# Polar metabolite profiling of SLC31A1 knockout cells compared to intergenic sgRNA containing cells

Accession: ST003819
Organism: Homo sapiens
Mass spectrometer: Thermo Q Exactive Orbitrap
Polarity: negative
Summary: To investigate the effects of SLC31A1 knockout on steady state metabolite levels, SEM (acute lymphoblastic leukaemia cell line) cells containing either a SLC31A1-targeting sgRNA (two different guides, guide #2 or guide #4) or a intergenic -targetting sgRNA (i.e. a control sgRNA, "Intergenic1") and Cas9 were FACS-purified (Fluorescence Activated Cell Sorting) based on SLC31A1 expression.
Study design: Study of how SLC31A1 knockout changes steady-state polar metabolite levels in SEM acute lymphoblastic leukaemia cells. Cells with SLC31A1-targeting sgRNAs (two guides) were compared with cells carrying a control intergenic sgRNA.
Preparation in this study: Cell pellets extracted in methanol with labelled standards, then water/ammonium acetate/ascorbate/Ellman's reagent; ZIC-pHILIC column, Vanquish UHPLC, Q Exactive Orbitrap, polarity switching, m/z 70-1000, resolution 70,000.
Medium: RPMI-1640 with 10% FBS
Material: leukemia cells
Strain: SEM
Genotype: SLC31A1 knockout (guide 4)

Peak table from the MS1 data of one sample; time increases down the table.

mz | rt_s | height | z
225.981 | 231 | 2.1e5 | -
141.955 | 232 | 1.3e6 | -
384.943 | 232 | 1.1e6 | -
175.025 | 232 | 9.8e5 | -
448.919 | 232 | 4.5e5 | -
526.861 | 232 | 4.1e5 | -
95.980 | 232 | 2.9e5 | -
200.956 | 233 | 1.7e6 | -
113.960 | 233 | 1.2e6 | -
427.166 | 233 | 1.1e6 | -
155.963 | 233 | 8.9e5 | -
261.958 | 235 | 2.2e6 | -
844.898 | 235 | 1.1e6 | -
94.996 | 235 | 1.1e6 | -
308.959 | 235 | 6.8e5 | -
187.948 | 235 | 6.4e5 | -
118.030 | 235 | 6.1e5 | -
109.987 | 235 | 5.7e5 | -
125.012 | 235 | 4.3e5 | -
75.009 | 235 | 3.3e5 | -
115.971 | 235 | 2.3e5 | -
139.989 | 236 | 2.1e6 | -
185.960 | 236 | 1.3e6 | -
426.703 | 236 | 1.1e6 | -
154.015 | 236 | 7.3e5 | -
185.009 | 236 | 5.7e5 | -
127.968 | 236 | 4.5e5 | -
105.022 | 236 | 4.4e5 | -
89.024 | 237 | 1.3e6 | -
108.975 | 237 | 8.5e5 | -
156.966 | 238 | 1.1e6 | -
153.988 | 239 | 1.1e6 | -
383.950 | 239 | 9.7e5 | -
137.978 | 239 | 5.9e5 | -
143.966 | 240 | 7.8e5 | -
416.948 | 240 | 5.8e5 | -
108.995 | 240 | 5.0e5 | -
226.072 | 240 | 3.6e5 | -
293.952 | 242 | 6.7e5 | -
128.964 | 243 | 1.8e6 | -
87.996 | 243 | 9.8e5 | -
290.957 | 243 | 9.4e5 | -
140.989 | 243 | 5.1e5 | -
92.014 | 244 | 1.3e6 | -
155.989 | 244 | 5.0e5 | -
108.003 | 244 | 4.8e5 | -
154.981 | 245 | 1.0e6 | -
106.996 | 246 | 2.0e6 | -
139.963 | 246 | 1.0e6 | -
201.996 | 246 | 6.5e5 | -
87.996 | 247 | 1.8e6 | -
197.977 | 247 | 8.1e5 | -
395.182 | 248 | 2.2e6 | -
198.014 | 248 | 8.0e5 | -
138.968 | 250 | 2.1e6 | -
125.997 | 250 | 1.0e6 | -
291.949 | 250 | 9.5e5 | -
395.015 | 251 | 1.6e6 | -
151.994 | 251 | 1.2e6 | -
92.998 | 251 | 8.2e5 | -
91.438 | 251 | 7.3e5 | -
825.912 | 252 | 1.5e6 | -
219.982 | 253 | 1.2e6 | -
147.015 | 254 | 1.0e6 | -
152.984 | 255 | 2.4e6 | -
178.987 | 255 | 1.3e6 | -
182.009 | 255 | 1.3e6 | -
261.989 | 255 | 9.5e5 | -
201.996 | 256 | 1.1e6 | -
310.977 | 258 | 1.6e6 | -
88.106 | 258 | 1.4e6 | -
167.988 | 259 | 1.2e6 | -
111.986 | 259 | 1.1e6 | -
812.923 | 260 | 2.1e6 | -
173.026 | 260 | 1.8e6 | -
141.067 | 260 | 1.8e6 | -
140.050 | 262 | 1.5e6 | -
138.980 | 263 | 2.3e6 | -
218.975 | 263 | 1.1e6 | -
87.995 | 264 | 1.7e6 | -
242.004 | 264 | 1.6e6 | -
174.014 | 264 | 1.6e6 | -
170.992 | 266 | 1.4e6 | -
200.983 | 267 | 1.7e6 | -
198.986 | 267 | 1.3e6 | -
219.175 | 267 | 1.1e6 | -
75.009 | 267 | 1.1e6 | -
243.990 | 270 | 1.9e6 | -
176.018 | 270 | 1.8e6 | -
108.003 | 270 | 1.7e6 | -
205.991 | 271 | 1.7e6 | -
236.969 | 271 | 1.6e6 | -
156.996 | 272 | 1.6e6 | -
233.986 | 274 | 1.7e6 | -
202.995 | 274 | 1.4e6 | -
307.126 | 275 | 1.9e6 | -
244.007 | 276 | 1.8e6 | -
138.968 | 276 | 1.7e6 | -
345.001 | 276 | 1.4e6 | -
110.993 | 277 | 1.7e6 | -
151.994 | 277 | 1.4e6 | -
215.987 | 278 | 2.0e6 | -
126.986 | 278 | 1.6e6 | -
197.006 | 278 | 1.4e6 | -
174.014 | 279 | 1.9e6 | -
353.974 | 280 | 1.5e6 | -
108.003 | 283 | 1.8e6 | -
205.982 | 284 | 2.0e6 | -
309.993 | 284 | 1.9e6 | -
261.989 | 286 | 2.3e6 | -
110.993 | 286 | 1.9e6 | -
147.015 | 286 | 1.7e6 | -
178.987 | 287 | 2.2e6 | -
202.014 | 287 | 2.1e6 | -
305.978 | 290 | 1.8e6 | -
78.906 | 290 | 1.6e6 | -
201.996 | 291 | 2.3e6 | -
236.969 | 291 | 2.0e6 | -
228.008 | 291 | 1.9e6 | -
812.924 | 291 | 1.7e6 | -
618.957 | 292 | 1.7e6 | -
173.026 | 292 | 1.7e6 | -
76.748 | 293 | 2.3e6 | -
153.946 | 293 | 1.8e6 | -
273.984 | 295 | 2.3e6 | -
241.974 | 295 | 2.2e6 | -
138.942 | 295 | 2.2e6 | -
202.014 | 295 | 1.5e6 | -
151.994 | 297 | 2.2e6 | -
345.001 | 297 | 1.8e6 | -
194.011 | 300 | 1.4e6 | -
88.218 | 301 | 1.7e6 | -
197.977 | 303 | 2.1e6 | -
156.996 | 305 | 2.3e6 | -
275.012 | 305 | 1.7e6 | -
139.029 | 306 | 1.7e6 | -
230.995 | 307 | 2.4e6 | -
229.998 | 309 | 2.3e6 | -
353.974 | 309 | 1.8e6 | -
98.993 | 309 | 1.5e6 | -
126.986 | 310 | 2.0e6 | -
218.975 | 311 | 2.0e6 | -
184.961 | 311 | 1.2e6 | -
167.988 | 313 | 2.1e6 | -
192.979 | 315 | 2.3e6 | -
88.108 | 315 | 2.0e6 | -
141.985 | 316 | 2.4e6 | -
233.987 | 316 | 1.8e6 | -
151.994 | 316 | 1.5e6 | -
108.003 | 317 | 2.0e6 | -
217.982 | 317 | 1.8e6 | -
241.974 | 318 | 2.2e6 | -
273.984 | 318 | 2.0e6 | -
213.987 | 318 | 1.8e6 | -
138.989 | 320 | 2.1e6 | -
307.130 | 320 | 1.7e6 | -
140.990 | 321 | 2.1e6 | -
200.984 | 321 | 1.2e6 | -
184.961 | 322 | 1.7e6 | -
269.030 | 323 | 2.3e6 | -
319.003 | 325 | 2.3e6 | -
395.989 | 325 | 1.1e6 | -
395.995 | 326 | 2.0e6 | -
239.020 | 326 | 1.2e6 | -
395.187 | 326 | 1.1e6 | -
154.981 | 326 | 1.1e6 | -
185.045 | 326 | 9.1e5 | -
187.022 | 328 | 1.8e6 | -
80.965 | 328 | 1.1e6 | -
123.009 | 328 | 1.0e6 | -
169.995 | 328 | 8.1e5 | -
322.989 | 328 | 7.5e5 | -
316.040 | 329 | 2.1e6 | -
199.022 | 329 | 2.0e6 | -
261.010 | 329 | 1.6e6 | -
84.332 | 329 | 1.3e6 | -
76.970 | 329 | 6.5e5 | -
246.023 | 330 | 1.3e6 | -
345.001 | 330 | 8.6e5 | -
157.012 | 330 | 7.7e5 | -
229.035 | 330 | 7.6e5 | -
161.036 | 330 | 6.5e5 | -
247.046 | 330 | 6.3e5 | -
129.019 | 331 | 2.1e6 | -
395.052 | 331 | 8.7e5 | -
394.907 | 332 | 7.9e5 | -
208.974 | 332 | 4.7e5 | -
75.009 | 333 | 8.0e5 | -
243.051 | 333 | 5.5e5 | -
494.890 | 334 | 8.6e5 | -
157.062 | 334 | 6.2e5 | -
230.995 | 334 | 4.6e5 | -
814.921 | 334 | 4.3e5 | -
147.020 | 336 | 5.3e5 | -
84.331 | 336 | 4.1e5 | -
285.025 | 337 | 5.3e5 | -
106.996 | 338 | 1.8e6 | -
105.019 | 338 | 7.0e5 | -
124.040 | 338 | 3.7e5 | -
96.977 | 338 | 3.0e5 | -
